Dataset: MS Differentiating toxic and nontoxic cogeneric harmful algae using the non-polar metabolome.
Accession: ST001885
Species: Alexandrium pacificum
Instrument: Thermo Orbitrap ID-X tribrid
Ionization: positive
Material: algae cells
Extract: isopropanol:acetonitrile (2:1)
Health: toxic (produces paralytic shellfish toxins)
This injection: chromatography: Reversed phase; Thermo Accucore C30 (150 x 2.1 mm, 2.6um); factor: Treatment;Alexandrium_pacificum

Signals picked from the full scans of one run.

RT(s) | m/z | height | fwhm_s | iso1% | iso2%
112 | 351.253 | 1.0e6 | 4 | - | -
112 | 530.405 | 7.6e5 | 31 | - | -
112 | 505.350 | 6.9e5 | 4 | 33 | -
112 | 810.557 | 6.3e5 | 4 | 49 | -
112 | 491.334 | 6.3e5 | 3 | - | -
112 | 731.467 | 5.7e5 | 2 | - | -
113 | 531.350 | 1.5e6 | 3 | 38 | -
113 | 554.426 | 1.0e6 | 3 | - | -
113 | 554.441 | 9.5e5 | 17 | 37 | -
113 | 575.377 | 9.3e5 | 3 | 27 | 27
113 | 360.362 | 8.7e5 | 3 | - | -
113 | 766.531 | 8.6e5 | 4 | 44 | -
113 | 626.463 | 5.8e5 | 18 | 45 | -
113 | 370.332 | 2.6e6 | 3 | 17 | -
113 | 325.274 | 2.1e6 | 3 | 27 | -
113 | 514.410 | 1.4e6 | 17 | 35 | -
113 | 412.379 | 1.1e6 | 3 | 30 | -
114 | 352.285 | 2.3e6 | 3 | 22 | -
114 | 275.201 | 1.6e6 | 3 | - | -
114 | 487.324 | 1.4e6 | 3 | 25 | -
114 | 219.174 | 8.3e5 | 3 | - | -
114 | 394.316 | 2.3e6 | 3 | 20 | -
114 | 641.188 | 2.2e6 | 3 | 37 | -
114 | 443.298 | 2.0e6 | 3 | 33 | -
114 | 466.374 | 1.6e6 | 3 | 28 | -
114 | 399.272 | 1.5e6 | 3 | 16 | -
114 | 722.505 | 1.3e6 | 3 | 40 | -
114 | 678.479 | 1.3e6 | 4 | 42 | -
114 | 534.400 | 8.8e5 | 3 | 23 | -
114 | 510.400 | 8.4e5 | 3 | 29 | -
114 | 512.356 | 6.9e5 | 3 | - | -
114 | 396.241 | 5.6e5 | 3 | - | -
114 | 825.557 | 5.6e5 | 4 | 38 | -
115 | 297.242 | 1.6e6 | 3 | 23 | -
115 | 634.452 | 1.5e6 | 4 | 38 | -
115 | 279.232 | 1.3e6 | 3 | 22 | -
115 | 422.348 | 1.3e6 | 3 | - | -
115 | 381.300 | 1.0e6 | 4 | 36 | -
115 | 377.290 | 9.9e5 | 3 | - | -
115 | 355.284 | 9.3e5 | 10 | - | -
115 | 227.201 | 9.2e5 | 3 | - | -
115 | 319.224 | 6.3e5 | 4 | - | -
115 | 426.358 | 1.4e6 | 10 | 29 | -
115 | 342.300 | 6.6e5 | 4 | - | -
116 | 590.426 | 1.6e6 | 4 | 42 | -
116 | 702.442 | 2.4e6 | 3 | 40 | -
116 | 607.183 | 2.2e6 | 3 | 34 | -
116 | 546.400 | 1.7e6 | 4 | 31 | -
116 | 402.358 | 1.1e6 | 3 | - | -
116 | 730.474 | 1.1e6 | 3 | 36 | -
116 | 707.398 | 9.0e5 | 3 | 41 | -
116 | 581.399 | 8.1e5 | 3 | 53 | -
116 | 625.193 | 5.5e5 | 4 | - | -
117 | 360.362 | 2.7e6 | 3 | 25 | -
117 | 502.374 | 1.9e6 | 4 | 28 | -
117 | 468.405 | 1.6e6 | 6 | 27 | -
117 | 496.436 | 1.2e6 | 5 | - | -
117 | 510.452 | 1.1e6 | 4 | 44 | -
117 | 482.420 | 9.8e5 | 10 | - | -
117 | 498.452 | 8.6e5 | 5 | 43 | -
117 | 685.251 | 8.6e5 | 4 | 55 | -
117 | 524.467 | 7.4e5 | 4 | 27 | -
117 | 510.415 | 6.3e5 | 30 | - | -
117 | 392.280 | 6.2e5 | 3 | 33 | -
117 | 626.499 | 6.0e5 | 9 | - | -
117 | 397.331 | 2.7e6 | 6 | 24 | -
117 | 428.373 | 2.0e6 | 4 | 28 | -
117 | 372.347 | 1.4e6 | 3 | - | -
117 | 484.436 | 1.4e6 | 6 | 36 | -
117 | 458.348 | 1.3e6 | 3 | 25 | -
117 | 470.420 | 1.3e6 | 4 | 40 | -
117 | 440.373 | 1.3e6 | 9 | 28 | -
117 | 572.452 | 7.0e5 | 17 | - | -
118 | 400.342 | 2.5e6 | 7 | 28 | -
118 | 498.415 | 1.5e6 | 34 | 43 | -
118 | 305.211 | 6.1e5 | 3 | - | -
119 | 456.368 | 3.5e6 | 3 | 33 | -
119 | 470.384 | 3.0e6 | 4 | 27 | -
119 | 337.237 | 1.9e6 | 3 | 17 | -
119 | 369.264 | 1.5e6 | 3 | - | -
119 | 365.269 | 1.2e6 | 3 | - | -
119 | 386.290 | 1.0e6 | 3 | - | -
119 | 419.313 | 8.4e5 | 6 | 26 | -
119 | 325.358 | 6.8e5 | 3 | - | -
119 | 496.400 | 6.3e5 | 28 | - | -
119 | 357.242 | 2.2e6 | 5 | 28 | -
119 | 402.300 | 1.3e6 | 3 | 33 | -
119 | 341.247 | 9.6e5 | 8 | 27 | -
119 | 440.410 | 6.1e5 | 7 | 42 | -
120 | 590.390 | 8.3e5 | 3 | - | -
120 | 840.477 | 5.4e5 | 4 | 42 | -
120 | 350.290 | 5.7e5 | 3 | - | -
121 | 979.741 | 2.4e6 | 2 | 56 | -
121 | 395.316 | 6.1e5 | 14 | - | -
122 | 1278.745 | 1.3e6 | 3 | 93 | 39
122 | 963.567 | 1.3e6 | 3 | 129 | -
122 | 648.891 | 1.2e6 | 3 | - | -
122 | 535.321 | 1.0e6 | 3 | 41 | -
122 | 658.510 | 6.7e5 | 5 | 40 | -
122 | 776.573 | 6.0e5 | 3 | 62 | -
122 | 377.269 | 5.3e5 | 3 | - | -
122 | 311.294 | 3.3e6 | 3 | 26 | -
122 | 574.395 | 1.7e6 | 6 | 36 | -
122 | 377.236 | 1.6e6 | 3 | - | -
122 | 604.406 | 9.2e5 | 4 | - | -
122 | 570.458 | 8.7e5 | 4 | 36 | -
122 | 356.352 | 8.0e5 | 3 | - | -
122 | 614.484 | 7.2e5 | 6 | - | -
122 | 732.547 | 6.2e5 | 5 | 63 | -
122 | 630.379 | 5.7e5 | 3 | 46 | -
123 | 510.342 | 1.5e6 | 3 | 33 | -
123 | 655.204 | 9.1e5 | 4 | - | -
123 | 526.431 | 8.7e5 | 6 | 31 | -
123 | 538.374 | 7.0e5 | 3 | - | -
124 | 688.521 | 8.8e5 | 3 | 42 | -
124 | 482.405 | 8.1e5 | 6 | 35 | -
124 | 354.300 | 5.9e5 | 4 | - | -
124 | 353.389 | 2.9e6 | 3 | 27 | -
124 | 530.348 | 1.3e6 | 3 | 36 | -
124 | 644.494 | 1.3e6 | 3 | 32 | 17
124 | 484.400 | 1.2e6 | 9 | - | -
124 | 430.389 | 7.6e5 | 4 | - | -
124 | 467.373 | 7.4e5 | 10 | - | -
124 | 502.316 | 7.2e5 | 3 | - | -
124 | 438.379 | 6.6e5 | 6 | - | -
125 | 676.421 | 3.4e6 | 6 | - | -
125 | 309.242 | 2.0e6 | 6 | 19 | -
125 | 516.389 | 1.5e6 | 4 | 25 | -
125 | 600.468 | 1.5e6 | 3 | 39 | -
125 | 588.411 | 1.5e6 | 6 | 35 | -
125 | 416.337 | 5.9e5 | 7 | - | -
125 | 556.442 | 1.8e6 | 3 | 28 | -
125 | 385.343 | 6.5e5 | 3 | - | -
126 | 512.431 | 1.5e6 | 8 | - | -
126 | 410.257 | 9.4e5 | 3 | - | -
126 | 489.355 | 7.3e5 | 8 | - | -
126 | 472.363 | 4.1e6 | 4 | 31 | -
126 | 512.416 | 2.1e6 | 3 | 38 | -
126 | 589.319 | 1.8e6 | 2 | 31 | -
126 | 587.321 | 1.8e6 | 3 | - | -
126 | 379.321 | 1.3e6 | 6 | 25 | -
126 | 415.212 | 1.1e6 | 3 | - | -
126 | 570.436 | 1.0e6 | 15 | - | -
126 | 528.462 | 8.3e5 | 4 | 45 | -
126 | 600.447 | 7.2e5 | 12 | - | -
127 | 468.389 | 1.8e6 | 3 | - | -
127 | 746.520 | 1.8e6 | 3 | 50 | -
127 | 635.466 | 1.6e6 | 2 | - | -
127 | 369.300 | 9.5e5 | 7 | - | -
127 | 391.282 | 9.1e5 | 4 | - | -
127 | 630.511 | 7.3e5 | 2 | - | -
127 | 463.339 | 7.1e5 | 7 | - | -
127 | 419.313 | 6.5e5 | 6 | - | -
127 | 475.339 | 5.9e5 | 7 | - | -
127 | 626.426 | 3.2e6 | 4 | 36 | -
127 | 735.498 | 2.3e6 | 2 | 46 | -
127 | 730.543 | 1.2e6 | 3 | 72 | -
127 | 429.319 | 9.1e5 | 3 | - | -
127 | 614.463 | 7.3e5 | 14 | 54 | -
127 | 505.386 | 6.9e5 | 8 | - | -
127 | 640.478 | 6.3e5 | 8 | - | -
127 | 616.442 | 6.2e5 | 8 | - | -
127 | 600.411 | 6.1e5 | 7 | - | -
127 | 632.437 | 5.8e5 | 5 | - | -
128 | 468.441 | 2.3e6 | 4 | 28 | -
128 | 424.363 | 2.1e6 | 3 | - | -
128 | 426.394 | 1.5e6 | 4 | 21 | -
128 | 398.363 | 1.4e6 | 8 | 26 | -
128 | 482.457 | 1.3e6 | 5 | 34 | -
128 | 500.431 | 1.0e6 | 10 | - | -
128 | 656.510 | 7.7e5 | 21 | - | -
128 | 632.395 | 6.8e5 | 2 | 44 | -
128 | 535.397 | 6.5e5 | 6 | - | -
128 | 477.355 | 6.4e5 | 9 | - | -
128 | 654.494 | 6.2e5 | 17 | 43 | -
128 | 644.473 | 6.1e5 | 18 | - | -
128 | 575.392 | 6.1e5 | 12 | - | -
128 | 558.473 | 6.0e5 | 6 | - | -
128 | 385.292 | 5.9e5 | 3 | - | -
128 | 684.505 | 5.9e5 | 18 | 46 | -
128 | 576.332 | 5.8e5 | 3 | - | -
128 | 630.494 | 5.7e5 | 24 | - | -
128 | 670.489 | 5.3e5 | 23 | 58 | -
129 | 618.379 | 1.3e6 | 3 | 44 | -
129 | 380.337 | 1.2e6 | 3 | - | -
129 | 548.301 | 1.1e6 | 3 | - | -
129 | 930.578 | 9.9e5 | 3 | - | -
129 | 531.274 | 8.7e5 | 3 | - | -
129 | 547.397 | 8.2e5 | 6 | 47 | -
129 | 774.515 | 7.8e5 | 3 | - | -
129 | 698.520 | 7.6e5 | 13 | - | -
129 | 774.557 | 7.1e5 | 3 | - | -
129 | 363.311 | 6.0e5 | 3 | - | -
129 | 614.426 | 5.9e5 | 8 | - | -
129 | 407.352 | 5.6e5 | 5 | - | -
129 | 835.529 | 4.0e6 | 3 | 63 | 15
129 | 730.531 | 1.5e6 | 3 | 28 | -
129 | 542.442 | 1.3e6 | 9 | - | -
129 | 834.533 | 1.2e6 | 3 | - | -
129 | 584.452 | 1.1e6 | 14 | - | -
129 | 668.510 | 6.3e5 | 16 | - | -
129 | 862.568 | 6.3e5 | 7 | - | -
129 | 435.345 | 5.6e5 | 6 | - | -
129 | 847.588 | 5.6e5 | 2 | - | -
130 | 311.237 | 2.6e6 | 3 | 19 | -
130 | 830.574 | 2.5e6 | 3 | 47 | 19
130 | 686.505 | 2.4e6 | 3 | 32 | -
130 | 848.584 | 1.9e6 | 3 | 69 | -
130 | 853.540 | 1.5e6 | 3 | 65 | 27
130 | 409.331 | 1.3e6 | 5 | 29 | -
130 | 383.316 | 1.1e6 | 8 | - | -
130 | 446.307 | 9.2e5 | 3 | - | -
130 | 870.573 | 8.9e5 | 3 | - | -
130 | 544.421 | 8.8e5 | 14 | - | -
130 | 642.494 | 8.8e5 | 18 | 38 | -
130 | 586.468 | 7.7e5 | 18 | - | -
130 | 558.436 | 7.7e5 | 14 | - | -
130 | 590.351 | 7.2e5 | 3 | - | -
130 | 319.284 | 6.2e5 | 3 | - | -
130 | 363.326 | 6.2e5 | 4 | - | -
130 | 441.240 | 6.1e5 | 2 | - | -
130 | 293.226 | 6.0e5 | 2 | - | -
130 | 642.479 | 3.5e6 | 3 | 45 | -
130 | 718.468 | 3.2e6 | 3 | 62 | 17
130 | 744.505 | 2.8e6 | 3 | 38 | -
130 | 732.484 | 2.1e6 | 3 | 54 | -
130 | 353.305 | 2.0e6 | 3 | 26 | -
130 | 411.347 | 1.5e6 | 7 | 26 | -
130 | 528.426 | 1.5e6 | 9 | - | -
130 | 568.457 | 9.3e5 | 17 | 44 | -
130 | 598.468 | 8.8e5 | 15 | - | -
130 | 659.287 | 8.8e5 | 2 | - | -
130 | 352.321 | 8.0e5 | 4 | - | -
130 | 1055.622 | 7.7e5 | 3 | - | -
130 | 393.336 | 7.5e5 | 5 | - | -
130 | 642.458 | 7.3e5 | 8 | 42 | -
130 | 312.362 | 7.3e5 | 2 | - | -
130 | 880.509 | 7.1e5 | 3 | - | -
130 | 533.381 | 6.8e5 | 8 | - | -
130 | 409.379 | 6.5e5 | 3 | - | -
130 | 491.334 | 5.3e5 | 8 | - | -
131 | 637.305 | 3.1e6 | 3 | 45 | -
131 | 556.457 | 1.2e6 | 18 | 41 | -
131 | 570.473 | 1.2e6 | 21 | 38 | -
131 | 433.329 | 1.0e6 | 5 | 32 | -
131 | 405.298 | 9.8e5 | 7 | - | -
131 | 628.478 | 8.3e5 | 20 | - | -
131 | 672.505 | 7.2e5 | 16 | - | -
131 | 465.394 | 7.0e5 | 12 | - | -
131 | 440.410 | 6.8e5 | 10 | - | -
131 | 453.394 | 6.7e5 | 4 | - | -
131 | 173.448 | 6.6e5 | 4 | - | -
131 | 656.473 | 6.6e5 | 29 | - | -
131 | 700.536 | 6.3e5 | 11 | 45 | -
131 | 684.541 | 6.0e5 | 33 | - | -
131 | 728.531 | 5.8e5 | 14 | - | -
131 | 428.373 | 1.6e6 | 9 | 24 | -
131 | 702.536 | 1.2e6 | 3 | - | -
131 | 584.489 | 9.0e5 | 23 | - | -
131 | 559.382 | 8.1e5 | 2 | - | -
131 | 582.473 | 7.4e5 | 20 | - | -
131 | 746.563 | 6.6e5 | 4 | - | -
131 | 365.305 | 6.0e5 | 8 | - | -
132 | 980.558 | 3.0e6 | 4 | 52 | 22
132 | 656.452 | 2.9e6 | 3 | 52 | -
132 | 435.394 | 2.2e6 | 4 | 32 | -
132 | 658.510 | 1.3e6 | 3 | 33 | -
132 | 353.389 | 1.1e6 | 3 | - | -
132 | 425.363 | 1.1e6 | 9 | - | -
132 | 596.489 | 7.9e5 | 14 | - | -
132 | 962.547 | 7.7e5 | 3 | 53 | -
132 | 369.348 | 6.5e5 | 4 | - | -
132 | 752.567 | 5.6e5 | 10 | - | -
132 | 510.400 | 2.2e6 | 3 | 26 | -
132 | 333.240 | 7.2e5 | 3 | - | -
132 | 758.472 | 6.6e5 | 2 | - | -
133 | 356.316 | 2.5e6 | 3 | 23 | -
133 | 584.416 | 2.2e6 | 3 | 42 | -
133 | 279.232 | 1.6e6 | 3 | - | -
133 | 868.509 | 1.2e6 | 3 | 48 | -
133 | 614.484 | 1.2e6 | 4 | - | -
133 | 339.289 | 9.1e5 | 4 | - | -
133 | 552.499 | 7.4e5 | 6 | 36 | -
133 | 538.483 | 7.1e5 | 14 | - | -
133 | 712.536 | 6.1e5 | 14 | - | -
133 | 964.563 | 5.7e5 | 9 | - | -
133 | 351.253 | 2.3e6 | 4 | 25 | -
133 | 570.458 | 1.7e6 | 3 | 30 | -
133 | 466.374 | 1.7e6 | 3 | - | -
133 | 454.425 | 1.1e6 | 6 | - | -
133 | 422.348 | 9.8e5 | 3 | - | -
133 | 468.405 | 8.8e5 | 8 | - | -
133 | 348.203 | 8.4e5 | 2 | - | -
133 | 423.347 | 7.9e5 | 14 | - | -
133 | 471.329 | 5.9e5 | 3 | - | -
133 | 369.384 | 5.6e5 | 2 | - | -
134 | 526.431 | 1.5e6 | 3 | 23 | -
134 | 367.321 | 1.5e6 | 6 | 24 | -
134 | 412.379 | 1.4e6 | 4 | 23 | -
134 | 540.462 | 1.2e6 | 21 | 43 | -
134 | 510.452 | 1.1e6 | 8 | - | -
134 | 735.552 | 6.1e5 | 4 | - | -
134 | 656.546 | 5.9e5 | 12 | - | -
134 | 592.388 | 5.7e5 | 9 | - | -
135 | 484.436 | 2.8e6 | 5 | 27 | -
135 | 456.405 | 2.5e6 | 12 | 31 | -
135 | 430.389 | 2.3e6 | 3 | 34 | -
135 | 439.378 | 2.3e6 | 6 | 29 | -
135 | 400.379 | 2.2e6 | 3 | 36 | -
135 | 470.420 | 1.4e6 | 11 | 34 | -
135 | 666.458 | 1.3e6 | 3 | 36 | -
135 | 598.504 | 1.0e6 | 19 | - | -
135 | 582.509 | 9.9e5 | 13 | - | -
135 | 519.407 | 9.8e5 | 2 | - | -
135 | 626.499 | 9.1e5 | 19 | 44 | -
135 | 486.415 | 7.6e5 | 15 | - | -
135 | 670.525 | 7.0e5 | 20 | - | -
135 | 896.625 | 6.4e5 | 3 | - | -
135 | 614.499 | 6.3e5 | 22 | - | -
135 | 556.494 | 6.2e5 | 15 | 46 | -
135 | 639.531 | 6.2e5 | 4 | - | -
135 | 469.389 | 6.1e5 | 8 | - | -
135 | 495.404 | 6.0e5 | 13 | - | -
135 | 447.345 | 5.7e5 | 4 | - | -
135 | 442.389 | 2.4e6 | 5 | 25 | -
135 | 882.609 | 2.4e6 | 3 | 70 | 18
135 | 816.490 | 2.0e6 | 5 | 37 | -
135 | 482.405 | 2.0e6 | 3 | 24 | -
135 | 461.360 | 1.5e6 | 3 | 32 | -
135 | 680.473 | 1.5e6 | 3 | 42 | -
135 | 526.483 | 1.4e6 | 6 | 43 | -
135 | 774.552 | 1.3e6 | 2 | 43 | -
135 | 868.557 | 1.2e6 | 3 | 57 | -
135 | 512.467 | 1.2e6 | 8 | 44 | -
135 | 612.483 | 1.0e6 | 20 | - | -
135 | 524.467 | 1.0e6 | 9 | 32 | -
135 | 772.521 | 8.3e5 | 3 | 47 | -
135 | 694.489 | 7.9e5 | 2 | 43 | -
135 | 514.447 | 7.7e5 | 11 | - | -
135 | 600.483 | 7.2e5 | 21 | 32 | -
135 | 628.515 | 6.7e5 | 19 | - | -
135 | 556.363 | 6.6e5 | 3 | - | -
135 | 491.371 | 6.4e5 | 4 | - | -
135 | 554.176 | 6.2e5 | 3 | - | -
135 | 756.456 | 6.1e5 | 4 | - | -
135 | 686.520 | 6.0e5 | 18 | - | -
135 | 397.237 | 5.4e5 | 3 | - | -
136 | 898.604 | 8.9e5 | 2 | - | -
136 | 568.494 | 8.6e5 | 14 | 42 | -
136 | 691.469 | 5.6e5 | 6 | - | -
136 | 438.379 | 1.6e6 | 3 | 21 | -
136 | 896.588 | 1.4e6 | 3 | 43 | -
136 | 472.400 | 9.8e5 | 5 | - | -
136 | 640.515 | 7.2e5 | 22 | - | -
136 | 654.530 | 6.9e5 | 15 | - | -
136 | 698.557 | 6.1e5 | 25 | 35 | -
137 | 388.394 | 2.4e6 | 3 | 25 | -
137 | 381.420 | 2.3e6 | 3 | 20 | -
137 | 818.504 | 1.8e6 | 2 | 79 | -
137 | 394.353 | 1.4e6 | 3 | - | -
137 | 554.478 | 1.4e6 | 13 | 48 | -
137 | 610.504 | 7.0e5 | 22 | - | -
137 | 669.454 | 6.7e5 | 3 | - | -
137 | 437.363 | 6.2e5 | 16 | - | -
137 | 552.462 | 5.4e5 | 18 | - | -
137 | 289.216 | 2.1e6 | 3 | - | -
137 | 381.336 | 1.0e6 | 9 | - | -
137 | 397.331 | 1.0e6 | 9 | - | -
137 | 596.525 | 9.6e5 | 10 | 48 | -
137 | 426.394 | 9.5e5 | 7 | 30 | -
137 | 333.300 | 7.8e5 | 2 | - | -
137 | 786.537 | 7.1e5 | 3 | - | -
137 | 570.379 | 6.7e5 | 4 | - | -
137 | 351.326 | 6.7e5 | 3 | - | -
137 | 377.326 | 6.5e5 | 3 | - | -
137 | 509.420 | 5.5e5 | 9 | - | -
138 | 1008.589 | 3.0e6 | 6 | 75 | -
138 | 818.505 | 2.5e6 | 4 | 55 | -
138 | 421.368 | 8.3e5 | 7 | - | -
138 | 350.327 | 7.9e5 | 2 | - | -
138 | 760.578 | 7.0e5 | 6 | - | -
138 | 603.415 | 6.6e5 | 3 | 50 | -
138 | 625.428 | 6.3e5 | 3 | 55 | -
138 | 526.447 | 1.2e6 | 19 | - | -
138 | 716.552 | 1.1e6 | 3 | - | -
138 | 581.402 | 7.7e5 | 2 | 53 | -
138 | 800.495 | 7.6e5 | 6 | - | -
138 | 444.405 | 6.5e5 | 4 | - | -
138 | 494.803 | 6.4e5 | 2 | - | -
138 | 488.794 | 5.6e5 | 3 | - | -
138 | 487.795 | 5.4e5 | 2 | - | -
139 | 540.387 | 1.7e6 | 2 | - | -
139 | 672.526 | 1.6e6 | 3 | 33 | -
139 | 784.468 | 1.3e6 | 3 | 30 | -
139 | 798.484 | 1.1e6 | 3 | 45 | -
139 | 714.390 | 9.4e5 | 3 | - | -
139 | 772.536 | 8.0e5 | 3 | 58 | -
139 | 370.368 | 7.8e5 | 4 | - | -
139 | 805.450 | 7.1e5 | 3 | - | -
139 | 398.399 | 6.9e5 | 4 | - | -
